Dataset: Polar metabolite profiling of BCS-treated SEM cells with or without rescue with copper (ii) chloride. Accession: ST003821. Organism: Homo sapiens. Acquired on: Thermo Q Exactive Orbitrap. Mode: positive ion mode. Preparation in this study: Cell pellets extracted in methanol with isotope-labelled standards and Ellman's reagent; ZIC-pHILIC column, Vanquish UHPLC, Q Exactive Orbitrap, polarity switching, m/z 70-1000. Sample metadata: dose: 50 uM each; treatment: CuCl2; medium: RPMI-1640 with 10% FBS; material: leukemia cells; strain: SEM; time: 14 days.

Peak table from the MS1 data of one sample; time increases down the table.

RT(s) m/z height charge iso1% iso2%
263 168.069 8.1e4 - - -
263 179.064 7.0e4 - - -
263 277.200 6.8e4 - - -
264 184.097 2.0e5 - - -
264 353.015 1.1e5 - - -
264 139.050 8.7e4 - - -
264 196.126 5.9e4 - - -
266 125.071 4.0e5 - - -
266 441.438 1.3e5 - - -
266 419.111 1.2e5 - - -
266 198.149 1.1e5 - - -
266 171.101 7.2e4 - - -
266 96.044 6.8e4 - - -
267 136.062 1.9e5 - - -
267 450.581 1.2e5 - - -
267 295.210 9.2e4 - - -
267 287.221 8.3e4 - - -
269 210.134 3.9e5 - - -
269 103.500 3.8e5 - - -
269 157.061 1.4e5 - - -
269 277.091 1.3e5 - - -
269 90.218 1.1e5 - - -
269 133.101 1.1e5 - - -
269 330.336 9.9e4 - - -
269 301.102 9.7e4 - - -
269 254.175 9.6e4 - - -
269 194.052 9.5e4 - - -
269 378.170 8.6e4 - - -
269 261.242 7.6e4 - - -
269 157.086 7.6e4 - - -
269 174.992 6.6e4 - - -
270 414.058 1.9e5 - - -
270 130.069 1.7e5 - - -
270 119.085 1.2e5 - - -
270 182.081 1.0e5 - - -
270 90.217 8.4e4 - - -
270 127.075 6.3e4 - - -
271 155.081 2.1e5 - - -
271 249.185 1.4e5 - - -
271 118.123 1.1e5 - - -
271 113.023 1.1e5 - - -
271 245.194 8.4e4 - - -
271 186.149 7.1e4 - - -
273 202.017 1.1e5 - - -
273 332.999 9.6e4 - - -
274 158.190 5.2e5 - - -
274 111.055 3.6e5 - - -
274 244.053 2.5e5 - - -
274 449.980 2.2e5 - - -
274 403.118 1.7e5 - - -
274 173.092 1.6e5 - - -
274 381.169 1.5e5 - - -
274 304.247 1.4e5 - - -
274 474.009 1.3e5 - - -
274 320.022 1.2e5 - - -
274 144.065 1.1e5 - - -
274 124.039 1.1e5 - - -
274 418.999 9.7e4 - - -
274 90.330 8.1e4 - - -
276 218.139 3.0e5 - - -
276 245.095 2.1e5 - - -
276 146.117 1.1e5 - - -
276 442.036 1.0e5 - - -
276 301.088 7.6e4 - - -
276 187.097 7.0e4 - - -
277 414.050 3.4e5 - - -
277 409.949 2.6e5 - - -
277 492.985 2.2e5 - - -
277 123.092 1.0e5 - - -
277 347.981 9.6e4 - - -
277 165.091 7.2e4 - - -
277 185.009 7.2e4 - - -
277 107.386 7.2e4 - - -
279 118.088 1.3e5 - - -
279 452.322 1.1e5 - - -
279 197.117 1.0e5 - - -
279 113.107 7.0e4 - - -
280 155.034 3.5e5 - - -
280 124.087 1.9e5 - - -
280 150.000 1.7e5 - - -
280 160.097 9.9e4 - - -
280 146.081 8.0e4 - - -
280 115.087 7.6e4 - - -
280 161.107 7.2e4 - - -
282 168.069 8.7e4 - - -
282 94.065 8.5e4 - - -
282 294.205 7.9e4 - - -
282 71.085 7.7e4 - - -
282 329.153 5.9e4 - - -
283 346.978 5.8e5 - - -
283 173.044 4.4e5 - - -
283 382.015 2.9e5 - - -
283 180.065 2.4e5 - - -
283 120.065 2.1e5 - - -
283 215.139 1.4e5 - - -
283 123.013 1.1e5 - - -
283 179.034 1.0e5 - - -
283 228.123 9.3e4 - - -
283 116.107 7.9e4 - - -
283 188.129 7.8e4 - - -
